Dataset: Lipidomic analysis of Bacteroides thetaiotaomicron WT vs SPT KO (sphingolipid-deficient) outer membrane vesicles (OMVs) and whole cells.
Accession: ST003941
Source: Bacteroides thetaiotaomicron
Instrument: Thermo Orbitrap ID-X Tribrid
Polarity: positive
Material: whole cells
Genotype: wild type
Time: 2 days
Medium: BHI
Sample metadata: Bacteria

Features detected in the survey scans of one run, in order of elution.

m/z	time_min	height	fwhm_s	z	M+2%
646.922	11.53	7.8e4	9	2	-
642.437	11.53	5.6e4	8	2	-
796.739	11.54	1.1e5	5	1	-
232.928	11.54	6.6e4	20	-	-
801.694	11.54	1.5e5	3	1	-
1292.972	11.54	9.0e4	9	1	-
1247.928	11.54	6.6e4	6	-	-
872.771	11.56	7.0e4	3	1	-
790.692	11.56	5.4e4	2	-	-
877.726	11.57	6.8e4	3	1	-
824.743	11.60	6.9e4	41	-	-
980.279	11.61	2.8e5	3	1	90
1234.361	11.61	5.2e4	2	1	79
512.416	11.62	5.3e4	107	-	-
827.711	11.63	9.7e4	4	-	-
639.398	11.63	7.7e4	10	-	-
903.742	11.63	7.8e4	3	1	-
270.921	11.64	2.3e5	314	-	-
912.713	11.64	5.7e4	14	-	-
898.786	11.65	6.8e4	3	1	-
649.401	11.65	5.6e4	9	2	-
822.755	11.65	8.9e4	5	1	-
1261.823	11.65	8.9e4	10	-	-
1239.841	11.67	2.4e5	10	1	-
620.424	11.67	1.2e5	9	2	-
1221.930	11.67	6.0e4	11	-	-
1323.793	11.67	5.6e4	8	-	-
1223.876	11.67	2.5e5	10	-	-
810.755	11.67	1.1e5	3	1	-
815.710	11.67	9.8e4	4	1	-
1262.827	11.68	7.3e4	9	-	-
639.900	11.68	6.4e4	11	-	-
1245.858	11.69	5.4e4	11	-	-
1235.901	11.69	5.3e4	7	-	-
654.933	11.69	6.4e4	12	-	-
635.458	11.70	3.8e5	12	-	-
853.726	11.70	9.6e4	7	1	-
1241.848	11.70	8.2e4	9	-	-
1224.880	11.70	1.8e5	10	1	-
1268.905	11.70	1.7e5	11	1	40
921.312	11.70	6.0e4	2	-	-
1254.946	11.71	7.8e4	10	-	-
920.311	11.71	6.0e4	2	-	-
872.728	11.72	8.4e4	3	1	48
636.461	11.72	6.0e4	9	-	-
718.908	11.72	5.4e4	9	-	-
654.431	11.72	1.7e5	11	-	-
877.684	11.72	1.0e5	3	1	-
1291.890	11.72	5.3e4	9	-	-
232.928	11.72	5.2e4	3	-	-
653.930	11.74	2.0e5	10	-	-
635.959	11.74	1.6e5	12	-	-
1259.936	11.74	1.0e5	9	1	-
1290.886	11.74	6.1e4	12	-	-
848.770	11.75	6.4e4	7	-	-
1252.939	11.76	2.0e5	13	1	-
232.928	11.76	6.7e4	5	-	-
874.786	11.77	1.3e5	4	1	-
1256.973	11.78	5.3e4	11	-	-
879.741	11.78	1.5e5	3	1	34
788.771	11.79	5.4e4	44	-	-
836.770	11.79	5.2e4	4	-	-
702.784	11.81	5.7e4	49	-	-
886.712	11.81	5.6e4	4	-	-
232.928	11.82	7.6e4	2	-	-
620.780	11.82	6.9e4	43	-	-
824.770	11.83	1.9e5	3	1	-
906.584	11.83	7.9e4	21	-	-
829.726	11.83	1.7e5	3	1	-
1350.372	11.85	5.2e4	10	-	-
905.757	11.86	1.2e5	3	1	-
900.802	11.86	8.8e4	4	-	-
901.805	11.86	8.2e4	3	-	-
858.740	11.87	5.2e4	20	-	-
779.874	11.87	6.2e4	9	-	-
1253.857	11.89	3.6e5	12	-	-
905.582	11.89	9.3e4	16	-	-
1443.402	11.89	6.7e4	2	1	-
656.409	11.89	5.7e4	14	-	-
669.408	11.89	6.9e4	13	-	-
1351.373	11.89	5.8e4	13	1	-
711.887	11.90	7.1e4	10	-	-
646.406	11.91	1.5e5	10	2	-
1275.839	11.91	1.1e5	10	-	-
855.742	11.91	9.1e4	5	1	-
1259.874	11.91	6.9e4	9	-	-
669.910	11.91	5.4e4	9	-	-
1237.892	11.92	3.4e5	12	1	40
627.432	11.92	1.8e5	12	2	-
850.786	11.92	1.3e5	3	1	-
232.928	11.92	8.8e4	9	-	-
1250.418	11.92	6.6e4	10	-	-
686.439	11.92	5.2e4	16	-	-
1254.860	11.92	2.8e5	13	1	-
712.916	11.92	5.7e4	5	-	-
284.937	11.93	1.0e5	83	-	-
780.904	11.93	5.4e4	15	-	-
674.811	11.93	5.2e4	2	-	-
1337.809	11.94	7.8e4	12	1	-
662.442	11.94	5.2e4	12	-	-
1276.842	11.95	8.8e4	10	-	-
711.385	11.95	7.9e4	15	-	-
726.418	11.96	8.8e4	16	-	-
1288.936	11.96	6.1e4	16	-	-
779.372	11.96	6.0e4	14	-	-
1284.926	11.96	1.1e5	14	-	-
1249.918	11.96	7.2e4	12	-	-
1263.003	11.96	5.5e4	12	-	-
1269.965	11.96	5.4e4	9	-	-
647.409	11.97	6.0e4	6	-	-
313.911	11.97	5.6e4	19	-	-
725.916	11.98	8.3e4	11	-	-
1264.950	11.98	6.7e4	11	-	-
1367.876	11.98	6.1e4	10	1	-
421.233	11.98	5.1e4	15	-	-
1282.920	11.98	3.2e5	16	1	-
759.910	11.98	6.5e4	9	-	-
793.904	11.98	6.4e4	6	2	-
1249.414	11.98	6.2e4	9	-	-
781.406	11.98	5.9e4	8	-	-
943.729	11.99	5.4e4	2	1	-
881.757	12.00	1.9e5	4	1	-
876.802	12.00	1.5e5	4	1	-
643.468	12.00	9.9e4	12	-	-
1273.952	12.00	6.2e4	5	-	-
858.883	12.00	6.0e4	8	-	-
661.940	12.01	1.6e5	13	-	-
1366.872	12.01	6.4e4	12	-	-
1304.902	12.02	1.0e5	12	1	-
760.412	12.02	5.7e4	9	-	-
663.946	12.02	5.2e4	4	-	-
232.928	12.05	8.6e4	4	-	-
1176.357	12.05	5.2e4	3	-	-
1055.298	12.07	2.8e5	4	1	52
1054.297	12.07	2.3e5	4	-	-
907.773	12.09	1.5e5	4	1	-
1293.976	12.09	3.2e5	3	1	45
902.817	12.09	2.0e5	3	1	21
912.737	12.10	6.5e4	3	-	-
492.843	12.10	5.8e4	12	-	-
573.828	12.10	5.3e4	40	-	-
937.639	12.11	6.3e4	3	-	-
742.798	12.12	5.3e4	15	-	-
776.738	12.13	6.5e4	9	-	-
852.802	12.14	1.1e5	4	1	-
1273.889	12.14	6.8e4	12	-	-
857.757	12.14	6.8e4	5	1	-
1269.879	12.15	1.4e5	14	-	-
676.416	12.16	9.1e4	18	-	-
1263.001	12.16	7.3e4	12	-	-
1253.914	12.17	1.4e5	13	-	-
865.891	12.17	6.5e4	17	-	-
634.440	12.18	2.1e5	10	2	-
718.393	12.18	1.0e5	6	2	-
1264.434	12.18	8.0e4	9	-	-
1352.829	12.18	6.8e4	10	-	-
653.915	12.19	1.3e5	11	-	-
1290.858	12.19	8.1e4	11	-	-
1325.827	12.19	6.2e4	4	-	-
851.359	12.19	5.9e4	6	-	-
1256.926	12.20	5.9e4	4	-	-
820.875	12.20	5.7e4	12	-	-
663.417	12.20	5.5e4	12	-	-
1261.998	12.21	2.4e5	13	-	-
653.414	12.21	1.5e5	15	-	-
1351.825	12.21	1.0e5	11	-	-
766.918	12.21	7.8e4	15	-	-
786.380	12.21	6.9e4	9	-	-
1263.431	12.21	6.6e4	11	-	-
773.380	12.21	5.6e4	9	2	-
670.443	12.21	5.4e4	3	-	-
1289.855	12.22	1.3e5	9	-	-
232.928	12.22	9.7e4	10	-	-
1380.888	12.22	8.2e4	11	-	-
817.366	12.22	5.9e4	5	-	-
1281.974	12.22	3.3e5	18	-	-
834.905	12.22	7.4e4	7	-	-
832.398	12.22	5.7e4	12	-	-
820.374	12.22	5.2e4	9	-	-
1296.935	12.23	3.6e5	18	-	-
1268.876	12.24	3.4e5	13	-	-
676.918	12.24	7.9e4	11	-	-
654.416	12.24	6.9e4	9	-	-
650.476	12.24	1.3e5	16	-	-
1318.917	12.24	1.1e5	17	1	44
769.927	12.24	7.7e4	11	-	-
767.420	12.24	7.3e4	13	-	-
733.927	12.24	6.5e4	13	-	-
831.897	12.24	6.4e4	17	-	-
786.882	12.24	5.8e4	15	-	-
787.912	12.25	8.4e4	15	2	-
866.392	12.25	6.1e4	9	-	-
821.906	12.25	5.8e4	14	-	-
1302.952	12.25	5.6e4	10	-	-
1277.018	12.25	7.5e4	12	-	-
668.948	12.26	1.6e5	15	-	-
1298.942	12.26	1.4e5	16	1	-
733.426	12.26	1.1e5	15	-	-
800.912	12.26	9.2e4	15	2	-
677.948	12.26	5.8e4	13	-	-
232.928	12.27	8.9e4	2	-	-
852.892	12.27	5.5e4	7	-	-
1282.977	12.27	1.6e5	14	-	-
1297.939	12.29	3.0e5	18	-	-
1263.933	12.29	9.8e4	12	-	-
232.928	12.29	9.7e4	2	-	-
1381.892	12.29	7.6e4	15	-	-
381.298	12.31	5.6e4	148	-	-
945.745	12.31	5.5e4	3	-	-
835.407	12.31	5.5e4	5	-	-
1283.980	12.31	5.8e4	15	-	-
669.450	12.32	7.5e4	10	-	-
770.428	12.32	5.6e4	17	-	-
732.924	12.33	1.3e5	13	-	-
557.840	12.34	5.1e4	6	-	-
719.924	12.35	6.0e4	18	-	-
686.439	12.35	5.2e4	30	-	-
232.928	12.35	9.7e4	3	-	-
202.934	12.38	1.1e5	157	-	-
597.809	12.38	5.9e4	16	-	-
640.814	12.40	5.3e4	11	-	-
560.830	12.42	5.8e4	13	-	-
641.815	12.44	5.8e4	16	-	-
793.388	12.46	6.0e4	17	-	-
870.723	12.46	5.3e4	4	-	-
827.382	12.46	5.2e4	11	-	-
1263.977	12.47	6.5e4	17	-	-
646.838	12.47	5.1e4	12	-	-
725.902	12.48	6.5e4	10	-	-
885.789	12.49	8.5e4	4	1	-
641.448	12.49	1.7e5	15	-	-
880.833	12.49	9.1e4	5	1	-
1303.870	12.49	8.3e4	16	-	-
660.422	12.50	1.4e5	13	2	-
1267.930	12.50	1.2e5	9	-	-
232.928	12.50	9.9e4	9	-	-
1365.841	12.50	8.0e4	15	-	-
788.772	12.50	6.1e4	9	-	-
1262.974	12.51	2.0e5	16	-	-
841.913	12.51	6.5e4	12	2	-
640.814	12.51	5.2e4	2	-	-
1281.888	12.51	3.0e5	16	1	-
725.400	12.51	1.1e5	7	-	-
642.451	12.51	6.1e4	11	-	-
336.913	12.51	5.5e4	20	-	-
1276.014	12.53	1.6e5	16	-	-
1366.845	12.53	5.9e4	11	-	-
1245.948	12.53	2.6e5	16	-	-
1283.895	12.53	1.1e5	14	-	-
1304.874	12.53	7.7e4	13	-	-
807.919	12.53	7.5e4	14	-	-
773.926	12.53	6.6e4	12	2	-
726.932	12.53	5.6e4	7	-	-
1265.923	12.54	3.2e5	17	1	-
282.204	12.54	2.0e5	283	-	-
1296.993	12.54	1.2e5	15	-	-
641.950	12.54	1.2e5	12	-	-
1316.968	12.54	5.7e4	9	-	-
232.928	12.55	9.0e4	2	-	-
683.926	12.55	6.4e4	9	-	-
746.940	12.55	6.0e4	19	2	-
804.911	12.55	5.9e4	11	-	-
1277.949	12.55	6.1e4	17	-	-
1291.036	12.55	5.4e4	8	-	-
675.455	12.56	3.1e5	19	-	-
794.920	12.56	6.4e4	12	2	-
1294.986	12.57	3.2e5	17	-	-
1310.951	12.57	2.6e5	18	1	36
808.421	12.57	8.0e4	10	-	-
759.394	12.57	5.7e4	13	-	-
859.606	12.57	1.6e5	109	-	-
740.434	12.57	9.2e4	16	-	-
1332.933	12.58	8.3e4	13	1	-
838.905	12.58	6.8e4	4	-	-
670.425	12.58	6.3e4	4	-	-
759.896	12.58	5.1e4	9	-	-
1295.989	12.59	2.6e5	17	-	-
739.932	12.59	1.1e5	18	-	-
1394.904	12.59	8.2e4	13	-	-
683.424	12.60	7.4e4	11	-	-
529.462	12.60	7.2e4	4	-	-
1111.924	12.60	6.5e4	2	1	-
511.835	12.60	6.4e4	2	-	-
747.442	12.60	6.2e4	9	-	-
606.824	12.60	6.1e4	51	-	-
1129.317	12.61	2.0e5	4	1	79
1128.316	12.61	1.7e5	4	-	-
1057.916	12.61	5.4e4	3	-	-
232.928	12.62	1.2e5	5	-	-
777.436	12.62	5.9e4	8	-	-
708.750	12.62	5.5e4	11	-	-
656.983	12.62	3.0e5	18	-	-
675.956	12.64	1.4e5	16	-	-
313.911	12.65	8.4e4	91	-	-
776.934	12.65	5.4e4	15	-	-
872.899	12.65	5.1e4	13	-	-
1292.480	12.67	6.6e4	10	-	-
298.894	12.67	5.4e4	29	-	-
860.610	12.67	1.0e5	104	1	-
547.827	12.67	5.6e4	11	-	-
300.914	12.68	5.5e4	2	-	-
771.774	12.69	5.6e4	9	-	-
232.928	12.71	1.0e5	8	-	-
518.843	12.73	5.2e4	4	-	-
694.785	12.75	5.2e4	10	-	-
503.868	12.75	5.1e4	5	-	-
665.797	12.76	6.6e4	5	-	-
1362.039	12.77	2.1e5	4	1	60
1006.704	12.77	7.2e4	3	-	-
921.749	12.78	2.5e5	4	-	-
684.813	12.79	6.6e4	27	-	-
565.828	12.79	6.5e4	5	-	-
381.898	12.79	6.4e4	98	-	-
475.837	12.79	5.2e4	15	-	-
232.928	12.80	1.1e5	3	-	-
625.827	12.84	5.2e4	12	-	-
730.776	12.84	6.0e4	10	-	-
680.481	12.84	5.6e4	10	-	-
471.841	12.85	8.2e4	42	-	-
452.395	12.85	6.3e4	112	-	-
421.233	12.85	5.4e4	19	-	-
1295.904	12.85	1.5e5	19	-	-
771.775	12.85	7.9e4	2	-	-
550.870	12.85	5.8e4	88	-	-
232.928	12.86	1.3e5	4	-	-
403.854	12.86	6.2e4	68	-	-
511.836	12.86	5.9e4	14	-	-
601.799	12.87	5.5e4	23	-	-
351.896	12.87	5.4e4	9	-	-
703.786	12.87	5.2e4	17	-	-
908.865	12.88	6.6e4	7	1	-
824.743	12.88	6.3e4	10	1	-
583.823	12.89	5.5e4	14	-	-
878.722	12.89	7.0e4	9	-	-
617.816	12.89	5.3e4	7	-	-
1280.942	12.90	1.1e5	17	-	-
1276.990	12.90	8.1e4	18	-	-
702.785	12.91	5.3e4	3	-	-
232.928	12.93	1.4e5	3	-	-
1289.027	12.94	1.5e5	20	-	-
232.928	12.95	1.2e5	3	-	-
1309.002	12.95	1.1e5	17	-	-
231.908	12.95	5.5e4	60	-	-
1257.957	12.95	3.0e5	19	1	35
1274.983	12.95	2.2e5	19	-	-
681.961	12.95	2.1e5	13	-	-
648.457	12.95	1.1e5	17	2	-
1296.908	12.95	1.1e5	19	-	-
528.856	12.95	5.2e4	8	-	-
1279.939	12.96	1.3e5	17	-	-
667.429	12.96	8.1e4	13	-	-
1325.970	12.96	8.1e4	18	-	-
664.492	12.96	5.9e4	5	-	-
1290.030	12.97	7.4e4	24	-	-
682.462	12.98	1.3e5	13	-	-
1310.005	12.98	9.1e4	10	-	-
667.931	12.98	6.9e4	14	-	-
460.927	12.98	5.2e4	16	-	-
490.881	12.98	5.1e4	11	-	-
662.987	12.98	3.4e5	19	-	-
274.975	12.98	1.7e5	129	-	-
746.940	12.98	6.0e4	7	-	-
677.786	12.98	5.3e4	4	-	-
703.788	12.99	5.6e4	7	-	-
640.814	13.00	5.5e4	24	-	-
698.828	13.00	5.5e4	20	-	-
1275.987	13.00	1.8e5	19	-	-
1324.967	13.00	9.7e4	16	-	-
663.489	13.02	2.8e5	19	2	-
316.953	13.02	8.0e4	72	-	-
232.928	13.02	1.3e5	3	-	-
543.824	13.02	5.6e4	12	-	-
804.769	13.02	5.3e4	2	-	-
236.072	13.03	7.5e4	6	-	-
576.815	13.03	6.5e4	22	-	-
226.952	13.03	6.1e4	79	-	-
751.769	13.03	5.3e4	3	-	-
815.429	13.03	5.2e4	7	-	-
743.775	13.04	7.4e4	3	-	-
824.743	13.04	5.2e4	19	-	-
1297.910	13.04	5.2e4	10	-	-
275.164	13.04	5.8e4	94	-	-
243.952	13.05	7.9e4	27	-	-
747.442	13.05	6.0e4	13	-	-
664.492	13.06	5.9e4	9	-	-
232.928	13.06	1.2e5	3	-	-
918.728	13.06	6.7e4	10	-	-
770.773	13.06	5.7e4	16	-	-
297.924	13.07	1.0e5	45	-	-
652.515	13.07	5.3e4	4	-	-
568.870	13.07	5.2e4	25	-	-
682.793	13.07	5.8e4	2	-	-
727.766	13.10	6.6e4	7	-	-
757.757	13.10	6.0e4	7	-	-
539.838	13.11	6.4e4	6	-	-
694.785	13.11	5.3e4	6	-	-
536.854	13.12	1.5e5	180	-	-
346.908	13.12	1.5e5	130	-	-
634.811	13.12	5.6e4	2	-	-
232.928	13.13	1.5e5	4	-	-
